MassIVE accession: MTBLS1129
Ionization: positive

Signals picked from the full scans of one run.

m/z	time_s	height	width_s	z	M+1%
590.457	492	3.5e3	3	-	-
218.151	492	3.4e3	8	-	-
310.309	493	3.1e4	3	1	19
354.283	493	7.2e3	33	1	20
351.287	493	4.7e3	3	1	28
792.582	494	6.2e3	14	-	-
451.317	494	1.3e4	2	1	25
445.333	494	3.9e3	13	-	-
494.565	495	1.0e4	4	1	35
494.316	495	7.3e3	25	-	-
247.167	495	3.8e3	3	-	-
361.234	495	1.1e4	4	-	-
472.360	495	5.4e3	6	-	-
666.474	495	4.2e3	10	-	-
280.098	496	3.9e3	6	-	-
217.104	497	7.6e3	20	-	-
280.095	497	3.5e3	8	-	-
361.233	498	1.0e4	21	-	-
336.324	498	8.5e3	3	1	24
568.426	498	5.5e3	3	1	45
610.575	499	3.6e3	4	1	50
354.286	499	6.4e3	10	-	-
516.385	499	4.2e3	10	-	-
406.267	499	6.2e3	15	-	-
428.335	499	5.6e3	23	-	-
359.240	500	7.4e3	24	-	-
236.070	500	6.6e3	3	-	-
677.559	500	3.5e3	10	-	-
166.104	500	6.3e3	39	-	-
748.531	500	5.2e3	3	-	-
220.023	502	4.8e3	23	-	-
508.379	502	3.7e3	5	-	-
341.303	502	1.4e4	3	-	-
236.073	502	6.5e3	8	-	-
312.090	502	5.7e3	3	1	19
766.569	503	1.2e4	17	1	50
534.389	503	5.1e3	7	1	26
425.214	503	9.0e3	38	-	-
833.592	503	3.5e3	3	-	-
357.137	503	7.7e3	73	-	-
633.149	503	7.2e3	3	1	57
371.099	503	4.8e3	3	1	32
355.069	503	3.9e3	3	1	31
165.112	503	3.8e3	62	-	-
220.026	504	4.7e3	3	-	-
229.139	504	8.4e3	29	-	-
136.021	504	5.7e3	165	-	-
149.081	505	5.0e3	51	-	-
248.055	505	4.4e3	84	-	-
247.167	505	4.4e3	15	-	-
522.595	507	1.3e4	4	1	41
229.142	507	8.3e3	3	-	-
776.584	507	5.0e3	3	-	-
746.598	507	4.5e3	15	-	-
663.453	508	2.1e4	14	-	-
685.433	508	9.1e3	14	1	41
665.460	508	5.6e3	17	-	-
708.505	508	1.6e4	15	1	40
737.515	508	5.9e3	4	1	30
567.377	509	7.9e3	3	1	30
688.535	509	1.6e4	4	-	-
693.488	509	9.5e3	4	1	36
689.549	510	7.6e3	8	1	31
261.130	510	7.6e3	58	1	12
644.507	510	2.2e4	4	1	32
649.462	510	1.6e4	4	1	35
209.202	510	2.0e4	2	-	-
284.296	510	2.0e4	2	1	15
312.328	510	1.1e4	2	-	-
280.096	510	6.3e3	15	-	-
132.053	510	3.8e3	2	-	-
311.309	510	3.6e3	2	-	-
605.438	511	2.6e4	4	1	32
600.483	511	2.2e4	4	1	34
785.584	511	1.5e4	21	-	-
584.485	511	5.5e3	4	1	36
628.515	511	4.0e3	2	1	37
561.412	511	3.0e4	3	1	30
556.455	511	1.9e4	4	1	29
229.139	511	9.2e3	26	-	-
473.358	511	6.6e3	4	1	33
517.385	512	2.1e4	4	1	28
512.429	512	6.5e3	4	1	32
540.460	512	4.9e3	4	1	34
768.576	512	3.6e3	10	-	-
354.283	512	5.5e3	6	-	-
247.163	512	4.0e3	2	-	-
734.564	513	5.6e3	37	-	-
247.167	514	4.0e3	8	1	17
429.239	515	5.7e3	3	1	25
121.027	515	3.4e3	4	-	-
149.023	516	1.2e4	4	-	-
167.033	516	3.5e3	4	-	-
354.282	516	4.9e3	17	1	28
359.241	518	4.8e3	14	-	-
234.040	519	2.0e4	145	-	-
401.336	519	6.7e3	3	-	-
754.533	520	2.1e4	14	1	33
236.070	520	4.7e3	4	-	-
459.300	520	6.7e3	3	1	32
403.239	520	3.5e3	3	-	-
550.628	520	7.1e3	5	1	38
220.023	520	5.6e3	54	1	15
321.312	525	5.9e3	4	1	25
321.316	526	5.2e3	3	1	29
118.122	526	4.8e3	16	-	-
236.070	527	3.8e3	9	-	-
312.324	530	1.0e4	4	1	20
532.388	531	7.4e3	3	-	-
444.337	531	4.0e3	2	-	-
804.556	532	3.8e3	3	-	-
166.106	533	5.1e3	10	-	-
220.026	533	4.8e3	3	1	18
441.297	533	3.9e3	6	1	32
520.508	534	5.5e3	9	1	38
229.142	536	5.0e3	2	-	-
166.102	539	4.8e3	6	-	-
284.295	540	1.8e4	3	-	-
310.312	540	9.0e3	2	-	-
280.096	540	6.3e3	1	-	-
167.991	540	5.0e3	1	-	-
532.388	541	5.5e3	4	-	-
359.240	541	4.0e3	10	1	20
147.931	541	1.6e4	68	1	3
532.381	542	6.2e3	6	-	-
166.101	543	4.7e3	5	-	-
338.340	546	4.2e3	29	-	-
166.104	549	5.1e3	7	-	-
217.101	549	4.9e3	2	-	-
532.384	562	5.3e3	19	-	-
236.073	566	3.5e3	3	-	-
236.070	568	3.5e3	2	-	-
332.333	570	1.5e4	1	-	-
280.098	570	8.4e3	1	-	-
141.000	570	7.0e3	1	-	-
316.931	570	7.0e3	3	-	-
312.321	570	6.2e3	2	-	-
761.589	571	4.9e3	12	-	-
279.092	571	8.4e3	32	-	-
229.139	571	7.5e3	42	-	-
236.070	571	4.7e3	13	-	-
359.238	571	4.6e3	6	1	21
109.075	572	5.3e3	172	-	-
532.387	573	6.0e3	2	-	-
553.388	573	1.4e4	3	1	30
531.405	574	7.2e3	4	-	-
123.091	575	1.2e4	146	-	-
137.107	577	4.0e3	143	-	-
248.055	579	3.4e3	15	1	20
217.104	579	8.8e3	8	-	-
220.023	580	5.5e3	26	-	-
166.104	581	6.3e3	71	-	-
532.386	585	5.3e3	12	-	-
248.055	589	3.5e3	17	-	-
738.546	595	5.8e3	6	1	39
808.580	598	6.3e3	16	-	-
209.201	600	1.9e4	2	-	-
338.342	600	1.1e4	1	-	-
312.329	600	1.1e4	3	-	-
310.312	600	7.5e3	2	-	-
140.998	600	7.3e3	2	-	-
167.993	600	6.0e3	2	-	-
280.096	600	4.4e3	1	-	-
100.111	600	4.4e3	21	-	-
810.596	601	5.3e3	51	-	-
758.566	601	4.6e3	20	-	-
620.435	601	3.6e3	55	-	-
786.597	601	6.4e3	35	-	-
722.551	606	4.3e3	7	1	41
558.483	609	7.4e3	5	1	39
518.494	609	5.8e3	5	1	38
761.585	610	6.2e3	24	1	23
236.070	611	4.9e3	7	-	-
220.023	612	5.2e3	25	1	16
429.372	613	1.2e4	5	-	-
810.587	613	4.1e3	4	-	-
430.378	613	7.7e3	6	1	27
234.040	613	1.6e4	19	-	-
236.073	621	5.3e3	5	-	-
220.023	623	4.6e3	9	-	-
217.104	623	9.1e3	49	-	-
220.026	625	4.0e3	2	-	-
761.584	626	5.0e3	4	-	-
166.103	626	5.8e3	7	-	-
220.026	629	4.8e3	3	-	-
138.102	630	7.8e3	144	-	-
141.000	630	9.5e3	1	-	-
338.344	630	9.4e3	1	-	-
312.327	630	8.7e3	2	-	-
393.214	630	5.7e3	1	-	-
167.993	630	5.4e3	2	-	-
111.091	631	1.3e4	13	1	8
150.102	631	6.0e3	15	-	-
124.200	631	8.4e3	4	-	-
97.076	632	7.2e3	5	-	-
125.084	632	2.2e4	147	-	-
234.040	633	7.0e3	3	-	-
102.128	634	2.4e4	6	1	7
229.139	634	9.9e3	3	-	-
254.138	634	4.7e3	2	-	-
